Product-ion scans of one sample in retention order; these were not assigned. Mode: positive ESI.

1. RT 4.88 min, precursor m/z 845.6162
184.054:21 351.206:10 352.209:2 353.221:13 354.227:2 485.357:3 513.357:2 515.368:64 516.372:20 517.376:4 531.362:9 532.370:4 533.368:2 828.548:2 842.585:4 843.600:70 845.615:100

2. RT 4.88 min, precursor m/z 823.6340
109.074:28 119.061:24 121.077:31 133.077:26 147.094:49 149.110:30 159.095:35 161.110:39 165.106:30 173.112:34 175.128:30 184.054:37 187.128:27 189.144:23 193.139:31 215.163:29 421.341:85 422.344:33 439.351:100 440.354:45 457.364:53 515.367:26

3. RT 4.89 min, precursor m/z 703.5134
184.055:1 515.368:26 516.371:8 517.375:2 701.494:1 703.513:100

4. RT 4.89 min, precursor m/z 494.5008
72.049:4 236.135:2 406.398:100 407.401:33 408.406:6 423.424:6 424.429:2 477.474:37 478.477:13 479.481:3 494.500:33

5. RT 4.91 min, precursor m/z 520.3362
86.030:3 86.067:5 95.057:3 104.080:18 109.075:3 124.975:6 133.077:3 135.093:2 147.095:3 159.095:4 161.111:2 173.113:3 184.054:100 185.059:5 337.265:11 338.269:3 339.280:3 502.327:3 517.349:3 517.382:4 518.345:3 520.338:10

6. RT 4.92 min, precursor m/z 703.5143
109.075:3 119.061:2 121.075:2 147.094:3 173.111:3 175.130:2 184.054:10 209.100:3 381.255:2 435.319:2 446.348:3 453.332:3 485.356:5 513.352:11 514.352:4 515.368:100 516.371:35 517.369:5 559.396:3 700.502:4 701.499:68 703.513:86

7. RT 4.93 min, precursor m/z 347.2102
95.057:47 105.043:77 107.059:100 109.075:45 119.059:97 121.078:66 133.079:100 135.091:57 137.070:57 145.076:79 147.055:51 169.082:55 181.036:48 186.087:46 189.144:49 201.146:45 230.143:53 233.138:73 255.160:47 309.247:53 329.232:45 345.227:86

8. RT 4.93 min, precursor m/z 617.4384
119.060:1 121.076:1 147.093:1 184.055:2 290.915:1 331.945:1 351.953:1 393.963:4 413.969:2 415.965:1 455.980:3 467.343:1 475.989:3 477.983:4 515.367:37 516.371:14 517.378:2 540.003:14 557.380:2 558.014:5 615.398:2 617.438:100

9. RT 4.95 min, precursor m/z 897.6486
159.095:2 161.112:2 184.054:7 233.177:1 405.257:61 406.260:13 407.263:3 439.352:2 515.368:19 516.372:6 517.372:2 528.354:2 533.379:2 827.601:1 894.621:2 895.594:6 897.649:100

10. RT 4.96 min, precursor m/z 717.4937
95.057:4 107.058:3 184.054:26 224.149:10 303.219:3 335.178:4 421.338:4 423.213:12 424.207:3 515.366:25 516.374:7 528.360:7 528.858:4 557.385:4 575.505:4 576.504:3 599.510:5 600.502:3 714.449:4 714.492:4 715.482:42 717.495:100

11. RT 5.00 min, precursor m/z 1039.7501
109.075:1 184.054:3 201.144:1 421.338:1 425.333:1 435.322:1 437.339:1 439.353:1 453.331:3 454.336:2 455.342:1 469.325:1 513.354:1 531.364:1 532.370:1 533.381:4 534.380:2 578.871:1 1035.722:1 1036.724:2 1037.733:9 1039.749:100

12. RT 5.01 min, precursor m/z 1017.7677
143.084:14 147.094:12 149.110:15 159.095:14 173.112:13 184.053:14 193.140:14 233.173:11 421.338:21 425.334:15 435.321:36 437.336:18 439.354:18 451.314:12 453.329:100 454.335:37 455.342:13 471.342:38 472.345:15 533.379:15 578.363:13 891.694:13

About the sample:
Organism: Cortinarius causticus
Instrument: impact HD
Study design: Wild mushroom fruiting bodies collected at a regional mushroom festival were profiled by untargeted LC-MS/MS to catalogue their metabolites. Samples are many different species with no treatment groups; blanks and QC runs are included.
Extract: methanol
Setting: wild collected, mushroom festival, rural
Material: mushroom fruiting body tissue
Data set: Mount Pisgah Mushrooms 2019 Samples
Tags: Mushrooms, Mount Pisgah
Repository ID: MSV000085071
